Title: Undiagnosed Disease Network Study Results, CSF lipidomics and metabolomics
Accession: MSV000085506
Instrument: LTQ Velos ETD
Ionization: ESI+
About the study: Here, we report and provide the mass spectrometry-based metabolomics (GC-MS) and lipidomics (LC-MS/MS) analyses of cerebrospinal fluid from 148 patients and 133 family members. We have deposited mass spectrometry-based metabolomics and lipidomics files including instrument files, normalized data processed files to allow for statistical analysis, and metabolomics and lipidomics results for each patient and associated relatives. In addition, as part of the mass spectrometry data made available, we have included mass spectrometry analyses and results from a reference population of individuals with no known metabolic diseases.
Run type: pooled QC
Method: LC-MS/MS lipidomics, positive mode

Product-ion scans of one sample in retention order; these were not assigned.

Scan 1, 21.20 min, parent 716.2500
535.1523 / 37
461.0652 / 64
460.2038 / 32
447.0220 / 58
445.0801 / 33
387.0272 / 37
385.0910 / 38
373.0923 / 79
371.0320 / 100
357.0413 / 42
313.1190 / 83
312.0587 / 60
311.0489 / 117
238.9923 / 397
237.9867 / 329
237.0025 / 999
223.0655 / 40
207.0420 / 59

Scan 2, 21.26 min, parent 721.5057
578.1456 / 50
530.8146 / 38
418.8502 / 41
399.6514 / 39
346.3234 / 40
265.1919 / 38
215.7802 / 37
198.0886 / 74
186.0779 / 151
185.0765 / 194
184.0732 / 999
156.0499 / 42
143.8484 / 35

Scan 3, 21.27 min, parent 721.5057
704.8389 / 207
703.6310 / 322
702.6738 / 98
691.6580 / 86
686.8078 / 64
663.5786 / 72
662.8115 / 135
661.5980 / 470
639.5179 / 113
591.2203 / 70
575.3683 / 65
537.5526 / 128
531.2526 / 134
521.3643 / 63
457.1774 / 76
185.9771 / 114
185.0012 / 205
184.1181 / 999

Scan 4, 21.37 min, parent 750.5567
733.4591 / 183
732.4663 / 426
731.5764 / 102
720.8319 / 108
706.3347 / 108
698.4408 / 111
692.5966 / 102
691.4243 / 999
690.4435 / 202
676.5452 / 163
663.4223 / 587
626.4801 / 196
625.4236 / 99
609.5175 / 249
607.3871 / 189
390.1765 / 346
364.1652 / 136
183.9230 / 278

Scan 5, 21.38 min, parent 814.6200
367.1946 / 119
186.0776 / 50
185.0769 / 181
184.0733 / 999
124.9998 / 39

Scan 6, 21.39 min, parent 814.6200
797.5016 / 22
796.5432 / 40
795.8612 / 15
771.3421 / 377
754.5153 / 11
691.4150 / 17
546.0914 / 28
529.2628 / 12
525.2716 / 13
506.3669 / 12
504.2382 / 20
503.0703 / 25
368.1218 / 11
367.0783 / 160
185.9538 / 37
184.9498 / 217
183.9592 / 999

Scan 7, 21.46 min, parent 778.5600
760.5550 / 314
759.6334 / 75
743.6061 / 17
637.5269 / 58
394.2812 / 496
393.2888 / 999
392.2868 / 754
390.2845 / 348
389.3026 / 143
387.2815 / 233
386.2924 / 336
385.2792 / 176
295.3198 / 30
294.2867 / 29
283.2043 / 10

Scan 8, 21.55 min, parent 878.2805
829.1983 / 999
828.3524 / 134
607.1395 / 58
533.0809 / 19
429.0652 / 11
385.1442 / 14
371.0880 / 13
355.0782 / 14
311.1640 / 33
237.0475 / 192
206.9841 / 11

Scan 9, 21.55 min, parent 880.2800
313.0959 / 20
312.0988 / 20
311.0975 / 48
239.0758 / 220
238.0797 / 230
237.0793 / 999
225.0471 / 10
223.0642 / 37
207.0694 / 26
163.0602 / 48
149.0443 / 10

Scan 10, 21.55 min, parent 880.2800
831.1684 / 999
830.4500 / 215
829.1649 / 16
609.1650 / 48
608.1841 / 19
607.1097 / 17
534.0996 / 10
533.2233 / 10
355.0458 / 10
312.1078 / 16
310.9970 / 19
239.1052 / 37
238.0432 / 47
237.0354 / 155

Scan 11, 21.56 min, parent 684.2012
475.0032 / 71
429.0887 / 278
418.9953 / 41
400.9847 / 169
359.0287 / 613
355.0701 / 553
341.0178 / 999
299.0618 / 120
285.0097 / 190
281.0513 / 186
266.9990 / 101
239.0950 / 116
225.0430 / 261
223.0638 / 52
221.0844 / 443
207.0323 / 99
149.0449 / 289
147.0656 / 92

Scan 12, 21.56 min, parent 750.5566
654.6537 / 27
625.4357 / 26
581.1186 / 25
564.7275 / 25
419.2127 / 24
223.9890 / 22
198.9151 / 26
187.1336 / 24
187.0808 / 87
186.0777 / 429
185.0768 / 474
184.0732 / 999
124.9999 / 39
104.9812 / 25

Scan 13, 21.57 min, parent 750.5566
741.9617 / 75
733.5057 / 89
732.5975 / 271
731.7425 / 79
715.4791 / 61
707.5654 / 57
692.5623 / 70
690.1683 / 141
687.4400 / 71
678.5756 / 65
663.4741 / 273
626.5012 / 149
609.5178 / 94
562.3137 / 68
364.3718 / 51
186.1599 / 316
185.1188 / 336
183.9946 / 999

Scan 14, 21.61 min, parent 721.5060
708.7229 / 25
704.7982 / 53
703.4698 / 122
702.5636 / 60
699.4828 / 36
694.5773 / 26
663.6119 / 37
662.6357 / 29
661.4627 / 162
660.6904 / 45
656.6532 / 23
636.2797 / 38
591.2193 / 26
547.4634 / 33
479.4569 / 19
323.2285 / 32
185.0735 / 83
183.9884 / 999

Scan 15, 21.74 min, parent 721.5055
632.8159 / 37
609.2689 / 39
568.7385 / 33
403.9093 / 34
335.2003 / 40
311.1275 / 28
239.7428 / 34
197.0779 / 33
185.0770 / 83
184.0731 / 999
124.9491 / 32
113.9501 / 32

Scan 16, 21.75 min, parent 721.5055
704.4020 / 290
703.5572 / 904
702.5415 / 313
693.5618 / 196
686.7365 / 185
685.5558 / 352
662.5150 / 222
661.5677 / 882
660.8929 / 262
647.5475 / 184
636.6690 / 362
591.1483 / 183
538.5118 / 182
531.4107 / 182
477.3683 / 294
448.9623 / 180
387.1552 / 214
184.0894 / 999

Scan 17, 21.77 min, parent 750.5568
733.6241 / 20
732.6027 / 59
715.5301 / 11
714.7486 / 13
707.3932 / 999
691.8536 / 10
687.3223 / 17
664.9426 / 15
663.4152 / 54
652.5877 / 11
627.5439 / 43
609.4751 / 68
587.4907 / 35
570.4724 / 10
459.1923 / 37
441.2641 / 29
412.2583 / 110
163.8572 / 22

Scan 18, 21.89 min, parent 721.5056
703.5862 / 60
702.6469 / 57
652.0597 / 57
566.2919 / 61
480.8290 / 56
441.0823 / 69
417.9201 / 74
382.9590 / 54
301.1477 / 59
241.9098 / 62
185.0768 / 118
184.0733 / 999
174.1361 / 55
152.1809 / 48
143.8569 / 52
115.9199 / 53
108.8907 / 51

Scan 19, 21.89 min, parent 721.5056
704.5057 / 530
703.4199 / 846
694.7145 / 166
675.6806 / 166
673.5963 / 273
665.4338 / 148
663.5732 / 119
662.8467 / 136
661.2919 / 999
637.0638 / 190
636.2012 / 127
591.5126 / 161
475.3582 / 146
465.3477 / 287
433.1439 / 173
409.2212 / 119
283.1158 / 119
184.1004 / 427

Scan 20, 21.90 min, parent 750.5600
733.4478 / 25
732.6191 / 46
715.4562 / 16
708.1142 / 46
707.3891 / 999
690.5833 / 17
663.3525 / 58
627.4741 / 38
609.5059 / 95
588.5659 / 43
587.5339 / 43
572.5416 / 18
570.6028 / 74
459.2217 / 29
441.2168 / 20
412.1986 / 109
262.1520 / 63
163.9231 / 40

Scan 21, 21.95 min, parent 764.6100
746.5515 / 17
525.3570 / 13
185.9800 / 93
184.9775 / 266
183.9844 / 999

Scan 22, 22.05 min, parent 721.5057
675.9345 / 85
540.2001 / 69
504.3092 / 71
349.8927 / 77
270.0559 / 65
251.9087 / 61
210.8095 / 68
184.0733 / 999
153.1791 / 56
130.1671 / 65
123.1641 / 59
109.0023 / 67
106.0535 / 62

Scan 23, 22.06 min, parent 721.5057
704.3979 / 250
703.5403 / 616
702.5585 / 198
694.6154 / 231
687.3819 / 169
661.3622 / 999
647.5799 / 120
607.3484 / 182
598.4852 / 675
597.4898 / 156
589.3301 / 146
575.4896 / 134
531.3176 / 157
493.3691 / 125
491.5290 / 135
465.4227 / 250
457.8831 / 126
183.9816 / 734

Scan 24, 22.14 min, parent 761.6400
744.5173 / 18
743.5456 / 216
742.6497 / 17
741.5634 / 11
725.5560 / 19
710.3618 / 126
703.6545 / 12
702.6838 / 11
701.7065 / 23
524.4587 / 15
310.1860 / 12
185.9465 / 114
184.9385 / 291
183.9672 / 999

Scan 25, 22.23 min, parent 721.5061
605.3755 / 131
580.5385 / 566
413.7410 / 106
209.7567 / 137
196.0050 / 121
184.0728 / 999
98.9212 / 110

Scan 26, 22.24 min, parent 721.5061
713.1331 / 42
704.6734 / 151
703.6190 / 351
702.6109 / 72
694.7871 / 89
691.5092 / 51
685.6554 / 91
665.4599 / 83
663.5258 / 50
661.4710 / 331
643.5147 / 41
607.6458 / 41
591.3243 / 66
580.5474 / 999
579.5831 / 117
491.4348 / 43
425.4677 / 94
184.1500 / 72

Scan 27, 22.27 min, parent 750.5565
678.7353 / 49
626.5759 / 756
625.5708 / 999
624.5681 / 125
586.5878 / 57
570.3900 / 43
541.9100 / 45
510.2008 / 45
438.0891 / 42
355.0025 / 46
173.1924 / 45
164.0714 / 47
164.0064 / 64
146.9816 / 261

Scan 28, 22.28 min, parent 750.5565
740.8519 / 26
733.6014 / 33
732.5759 / 161
731.5563 / 48
715.4267 / 30
714.5118 / 35
707.4464 / 84
705.3502 / 32
692.7714 / 28
690.6935 / 59
687.4827 / 22
665.3179 / 23
663.4539 / 72
626.5409 / 664
625.5270 / 999
624.5679 / 122
609.4874 / 45
184.9152 / 22

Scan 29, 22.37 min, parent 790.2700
313.0938 / 15
312.0976 / 21
311.0973 / 31
239.0755 / 285
238.0797 / 264
237.0791 / 999
225.0431 / 26
223.0639 / 24
221.0844 / 14
207.0688 / 17
207.0314 / 14
186.0771 / 12
185.0766 / 101
184.0730 / 665
163.0607 / 16
124.9999 / 18

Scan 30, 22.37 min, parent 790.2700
773.4969 / 47
771.5818 / 47
535.1001 / 47
461.1099 / 51
447.0861 / 58
373.0870 / 129
372.0689 / 50
371.0366 / 101
357.0741 / 49
355.0312 / 55
310.9996 / 125
238.9663 / 416
237.9904 / 322
236.9841 / 999
222.9565 / 47
207.0241 / 85
185.0005 / 47
184.0368 / 368

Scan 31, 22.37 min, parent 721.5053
562.3826 / 190
487.5411 / 187
448.5059 / 204
405.0531 / 204
392.3835 / 191
377.0625 / 212
370.2578 / 224
316.0893 / 177
305.2812 / 192
240.0357 / 175
184.0731 / 999
105.8901 / 197

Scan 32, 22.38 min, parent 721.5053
704.6819 / 263
703.5338 / 999
702.5621 / 186
694.5305 / 216
686.5374 / 162
685.5778 / 286
675.5266 / 149
662.5988 / 157
661.3698 / 937
658.3800 / 148
657.4639 / 121
647.5018 / 131
636.4103 / 125
605.4102 / 142
591.3881 / 153
580.5350 / 146
499.2359 / 183
184.0739 / 173

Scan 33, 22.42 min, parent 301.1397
284.2118 / 689
283.0455 / 995
281.7746 / 193
258.7578 / 999
245.0462 / 395
241.1559 / 529
227.1676 / 685
219.2624 / 312
211.1279 / 221
201.1671 / 131
174.1377 / 156
170.8723 / 194
169.1106 / 192
165.1828 / 400
145.1382 / 192
139.1319 / 144
137.1546 / 456
122.9268 / 272

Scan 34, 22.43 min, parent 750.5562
733.4220 / 163
732.7439 / 506
731.9219 / 212
715.6392 / 81
714.8489 / 180
707.5710 / 105
704.5236 / 106
692.0622 / 164
690.5486 / 212
689.8588 / 80
687.4932 / 162
665.1255 / 176
663.3928 / 290
626.5502 / 999
625.6251 / 730
624.5561 / 83
609.6353 / 193
390.3418 / 93

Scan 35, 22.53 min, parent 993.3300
976.6346 / 900
975.7955 / 705
975.0906 / 333
957.6717 / 147
935.5081 / 999
933.6822 / 222
931.4433 / 173
908.5282 / 559
907.6754 / 192
901.0645 / 127
885.7050 / 176
872.2744 / 126
863.5898 / 138
861.8596 / 122
857.6401 / 353
819.3510 / 124
782.5466 / 144
671.8611 / 136

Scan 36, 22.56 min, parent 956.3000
938.7273 / 23
937.6362 / 18
910.6326 / 12
907.1163 / 999
906.2668 / 141
905.1313 / 18
896.6108 / 17
895.4444 / 13
703.4782 / 13
685.0906 / 39
684.1059 / 14
683.1221 / 30
611.0147 / 10
608.9947 / 13
240.0412 / 13
239.0135 / 34
237.9361 / 42
236.9951 / 83

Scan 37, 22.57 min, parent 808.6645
790.4675 / 75
749.5720 / 119
658.4498 / 42
628.6074 / 71
625.5734 / 516
624.5615 / 115
408.6562 / 44
280.2627 / 110
264.2685 / 196
263.0464 / 41
262.2527 / 782
253.2960 / 41
186.0771 / 85
185.0773 / 167
184.0732 / 999
147.0857 / 46
146.9818 / 71
130.9146 / 47

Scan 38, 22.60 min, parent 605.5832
588.4552 / 999
586.9744 / 10
570.4884 / 848
569.5356 / 53
346.2992 / 721
345.4184 / 58
300.1902 / 37
299.2079 / 780

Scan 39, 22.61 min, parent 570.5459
496.5024 / 98
328.2903 / 215
299.1933 / 407
272.2430 / 999
271.3131 / 93
254.2361 / 285
253.2358 / 29
225.1378 / 477
207.1952 / 55
172.2250 / 41
163.0631 / 40
158.1116 / 40
151.0990 / 36
149.0503 / 62
137.0327 / 63
135.0309 / 105
123.0518 / 73
120.9795 / 48

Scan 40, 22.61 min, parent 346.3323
290.2827 / 49
272.3223 / 999
254.3116 / 559
253.3182 / 74
172.1707 / 83
163.0863 / 54
158.1310 / 77
149.0718 / 125
136.0332 / 58
135.0346 / 214
123.1456 / 48
121.0891 / 186
111.0399 / 52
99.0505 / 53
98.1120 / 47
97.0820 / 103
83.0628 / 53
81.0528 / 80

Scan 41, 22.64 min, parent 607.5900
572.5522 / 169
551.3279 / 611
495.2651 / 999
440.0249 / 56
439.2002 / 136
416.4417 / 51
401.7238 / 53
348.3355 / 75
347.3365 / 150
346.3299 / 65
301.2647 / 69
300.2604 / 203
299.2586 / 70
294.9171 / 52
276.1596 / 54
142.8723 / 59

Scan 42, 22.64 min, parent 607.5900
591.9510 / 10
590.4922 / 999
588.9738 / 18
572.5503 / 849
571.5705 / 76
570.6873 / 24
551.3191 / 272
547.4447 / 12
495.3023 / 37
348.3681 / 245
347.3578 / 293
346.3717 / 128
301.2755 / 226
300.2599 / 345
299.2848 / 200

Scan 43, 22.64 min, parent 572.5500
497.4595 / 162
329.2898 / 235
328.3138 / 195
300.2079 / 272
299.2026 / 231
274.2317 / 119
273.2458 / 999
272.2502 / 965
255.2313 / 277
254.2646 / 256
226.1544 / 426
225.1525 / 539
158.1994 / 58
149.0053 / 98
136.9949 / 72
136.0193 / 78
134.9787 / 149
123.0205 / 75

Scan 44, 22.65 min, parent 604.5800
587.4745 / 999
585.7217 / 15
569.5261 / 861
568.4993 / 43
345.2955 / 534
344.2424 / 29
300.1898 / 26
299.2422 / 731

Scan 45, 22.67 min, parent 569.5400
496.4176 / 91
328.2114 / 176
299.1628 / 160
283.1713 / 29
272.2103 / 999
271.2405 / 37
254.1851 / 294
225.1040 / 485
207.1304 / 51
172.1580 / 39
163.0491 / 32
158.0224 / 37
151.0188 / 37
149.0051 / 70
136.9797 / 56
134.9846 / 113
122.9834 / 53
120.9718 / 40

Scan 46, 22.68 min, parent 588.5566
570.4651 / 999
569.5024 / 221
568.4703 / 35
346.2377 / 659
345.2633 / 94
328.2414 / 23
300.1665 / 74
299.1476 / 555
290.2057 / 103
272.1974 / 89
271.3053 / 25
254.2191 / 30
253.2232 / 15
244.1673 / 10
243.1223 / 138
225.0982 / 177

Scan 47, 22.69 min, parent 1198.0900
1179.4817 / 776
1166.7797 / 366
1161.8118 / 500
1139.6118 / 346
1137.8329 / 622
1123.9558 / 341
1112.7032 / 561
1052.1578 / 353
1027.6686 / 455
1015.6235 / 300
915.5324 / 430
899.6855 / 708
853.7027 / 324
849.0023 / 999
787.6199 / 321
628.6896 / 318
617.4395 / 333
576.1680 / 378

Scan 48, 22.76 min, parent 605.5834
589.5381 / 999
588.6874 / 99
576.5714 / 12
571.5671 / 869
570.6512 / 98
569.7037 / 15
551.3694 / 17
347.3713 / 409
346.3566 / 314
301.3005 / 24
300.3273 / 382
299.2845 / 385

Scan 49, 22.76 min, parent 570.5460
496.4181 / 90
329.2727 / 71
328.2924 / 193
300.2521 / 146
299.2065 / 372
273.2325 / 282
272.2410 / 999
255.2415 / 86
254.2822 / 286
226.1556 / 133
225.1324 / 491
207.0811 / 51
151.0638 / 51
149.1003 / 54
137.0165 / 55
135.0038 / 99
123.0467 / 62
120.9689 / 52

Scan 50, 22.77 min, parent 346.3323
290.2434 / 61
272.2633 / 999
271.2691 / 160
254.2654 / 638
158.1665 / 120
149.0651 / 112
135.0429 / 154
127.0813 / 57
123.1279 / 81
121.0618 / 217
111.0832 / 71
109.0139 / 55
106.9588 / 81
97.1013 / 124
96.0955 / 60
95.0929 / 96
83.0499 / 57
81.0930 / 85

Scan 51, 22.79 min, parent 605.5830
588.5256 / 999
587.4315 / 51
570.5385 / 710
569.5871 / 39
545.4942 / 10
347.1956 / 12
346.3539 / 639
345.3272 / 41
300.2273 / 34
299.2363 / 681

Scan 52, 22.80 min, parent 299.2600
283.1078 / 35
282.2702 / 999
281.1713 / 74
243.2211 / 702
225.8388 / 27
225.1367 / 702
207.2198 / 96
193.0991 / 23
151.1422 / 56
137.0929 / 145
127.0787 / 30
125.0983 / 136
123.0858 / 166
117.1199 / 24
111.1264 / 123
109.0318 / 197
95.1321 / 243
83.0965 / 79

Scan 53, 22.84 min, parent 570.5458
553.4067 / 153
552.4880 / 39
496.5277 / 55
371.1631 / 62
328.2845 / 199
299.2563 / 435
283.1978 / 37
272.2939 / 999
271.2742 / 71
254.2506 / 289
225.1600 / 464
207.2569 / 87
151.0493 / 33
149.0766 / 60
137.0911 / 54
135.0534 / 105
125.1410 / 40
123.1313 / 56

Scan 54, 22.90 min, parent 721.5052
522.5397 / 491
477.2571 / 483
400.1061 / 707
390.1723 / 513
335.8174 / 549
328.8992 / 442
314.0356 / 557
227.9623 / 547
197.0795 / 999
184.0733 / 806
132.1293 / 589
123.0399 / 528

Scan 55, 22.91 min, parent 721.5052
704.6061 / 562
703.6608 / 994
702.7180 / 279
694.6360 / 348
686.6778 / 216
685.5193 / 514
675.4794 / 258
665.5060 / 240
663.4490 / 269
662.4838 / 320
661.4740 / 999
660.7420 / 147
643.5052 / 144
636.3337 / 413
633.4003 / 142
607.4991 / 156
573.3038 / 155
387.2049 / 194

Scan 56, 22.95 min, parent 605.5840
588.5351 / 999
587.5392 / 515
570.6177 / 934
569.5480 / 128
559.5834 / 38
549.3088 / 66
546.3803 / 34
545.3839 / 164
543.4062 / 30
531.2177 / 41
521.2443 / 38
431.3587 / 31
346.3499 / 683
345.2635 / 42
300.3240 / 44
299.2515 / 691
193.1467 / 47
151.0369 / 60

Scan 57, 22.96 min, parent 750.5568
578.0419 / 45
481.9740 / 46
274.0868 / 48
257.1829 / 41
227.0805 / 42
186.0787 / 89
185.0769 / 248
184.0733 / 999
107.0778 / 49

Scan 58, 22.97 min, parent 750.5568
750.5464 / 999
733.5470 / 216
732.5856 / 291
731.8497 / 141
723.5725 / 62
715.4827 / 87
692.4633 / 80
690.5762 / 106
689.9138 / 70
687.5270 / 158
685.6074 / 71
665.3630 / 70
663.4301 / 111
626.6365 / 58
390.2065 / 307
364.2711 / 50
361.2354 / 101
184.0928 / 148

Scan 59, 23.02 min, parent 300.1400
300.1384 / 999
283.2316 / 452
282.2854 / 357
265.1343 / 101
263.7867 / 68
258.2650 / 43
256.1197 / 56
254.2675 / 105
246.2901 / 63
244.2381 / 96
241.0455 / 110
226.1464 / 100
212.0638 / 42
197.1830 / 39
171.1931 / 41
166.1778 / 48
165.0984 / 38
123.1317 / 43

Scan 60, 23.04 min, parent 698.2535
415.0373 / 14
369.1217 / 135
359.0285 / 15
355.0699 / 92
341.0182 / 21
313.1136 / 30
299.0615 / 266
295.1030 / 323
285.0097 / 15
281.0511 / 413
239.0950 / 282
225.0428 / 576
221.0843 / 999
209.0114 / 39
207.0322 / 235
167.0556 / 49
149.0448 / 457
147.0656 / 153

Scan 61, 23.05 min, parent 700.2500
371.1193 / 112
301.0593 / 129
299.0613 / 199
297.1007 / 156
295.1029 / 256
283.0482 / 224
282.0511 / 128
281.0508 / 362
239.0949 / 262
227.0392 / 187
226.0431 / 143
225.0427 / 585
223.0806 / 332
222.0849 / 276
221.0842 / 999
207.0321 / 225
149.0448 / 563
147.0655 / 168

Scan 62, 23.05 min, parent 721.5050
667.4977 / 873
605.3677 / 971
593.4926 / 864
512.0016 / 637
460.3134 / 854
330.6747 / 804
276.0497 / 690
245.9713 / 800
184.0731 / 997
181.0854 / 719
149.9061 / 656
141.9118 / 804
140.0864 / 689
123.0422 / 999
118.0860 / 750
109.1010 / 808

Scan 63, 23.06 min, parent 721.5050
704.5580 / 601
703.5668 / 891
702.6575 / 268
694.4630 / 230
686.7006 / 220
686.0277 / 153
685.4238 / 377
665.4084 / 226
663.4528 / 264
662.0392 / 164
661.3077 / 999
658.4467 / 174
647.1224 / 320
636.2783 / 262
617.3441 / 183
607.3585 / 483
605.4157 / 168
591.3394 / 175

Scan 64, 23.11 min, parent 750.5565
750.5563 / 100
629.8979 / 71
626.5874 / 307
619.1354 / 62
616.9282 / 55
515.4584 / 60
485.0245 / 66
224.9644 / 52
216.0219 / 62
200.0922 / 84
199.0931 / 205
198.0891 / 999
184.0735 / 250
144.9778 / 58
139.0154 / 59

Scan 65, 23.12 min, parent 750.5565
733.5306 / 199
732.6367 / 685
731.6627 / 231
715.4744 / 188
714.4858 / 102
692.5040 / 130
691.4503 / 131
690.4026 / 999
689.0512 / 161
687.6373 / 177
665.3457 / 251
663.3947 / 435
626.6191 / 592
625.7707 / 95
426.6738 / 206
390.3691 / 119
199.1714 / 167
198.0296 / 245

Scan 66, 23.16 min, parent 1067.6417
1067.6436 / 14
1011.5817 / 214
955.5189 / 999
899.4565 / 910
843.3937 / 694
787.3319 / 135
731.2660 / 11

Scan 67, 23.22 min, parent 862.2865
844.6647 / 77
843.8112 / 97
836.5355 / 100
835.6020 / 256
810.5647 / 57
809.5214 / 143
803.6024 / 75
802.4788 / 110
781.4348 / 57
458.9940 / 77
445.0270 / 59
429.0952 / 49
385.0547 / 75
371.0437 / 105
354.9792 / 114
310.9733 / 156
236.9344 / 999
206.9755 / 59

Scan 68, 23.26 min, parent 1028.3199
944.8950 / 16
677.3372 / 16
606.4588 / 15
603.5800 / 14
409.9001 / 15
389.8178 / 18
311.0955 / 45
307.6829 / 15
281.0495 / 16
239.0762 / 145
238.0796 / 222
237.0792 / 999
225.0432 / 18
223.0639 / 58
207.0693 / 34
163.0603 / 35
156.9580 / 15
115.8573 / 14

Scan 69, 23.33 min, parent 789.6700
186.0776 / 94
185.0769 / 245
184.0732 / 999
124.9997 / 53
98.9840 / 11

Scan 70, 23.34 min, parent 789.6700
772.5327 / 12
771.6013 / 266
770.6021 / 57
731.5378 / 12
729.6417 / 28
728.2647 / 13
186.0238 / 72
184.9695 / 240
183.9868 / 999

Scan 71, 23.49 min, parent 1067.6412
1067.6399 / 18
1011.5812 / 130
956.5207 / 64
955.5186 / 999
900.4592 / 13
899.4568 / 202
843.3937 / 32

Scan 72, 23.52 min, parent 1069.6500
1069.6477 / 13
1013.5881 / 129
1012.5883 / 16
957.5258 / 999
956.5225 / 271
955.5257 / 16
901.4634 / 201
900.4600 / 88
845.4009 / 31
844.3977 / 19

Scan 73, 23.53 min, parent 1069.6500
1014.5142 / 33
1013.5221 / 999
1012.8813 / 469
1011.7213 / 17
957.4625 / 189
956.5108 / 75

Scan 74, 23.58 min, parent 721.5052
611.6749 / 652
453.9595 / 764
372.7981 / 684
371.1571 / 757
350.2706 / 736
333.9593 / 794
326.2203 / 689
303.3478 / 680
295.7682 / 651
279.7335 / 667
229.1792 / 594
211.0959 / 803
200.1950 / 629
152.1214 / 716
123.0412 / 999
109.1015 / 831
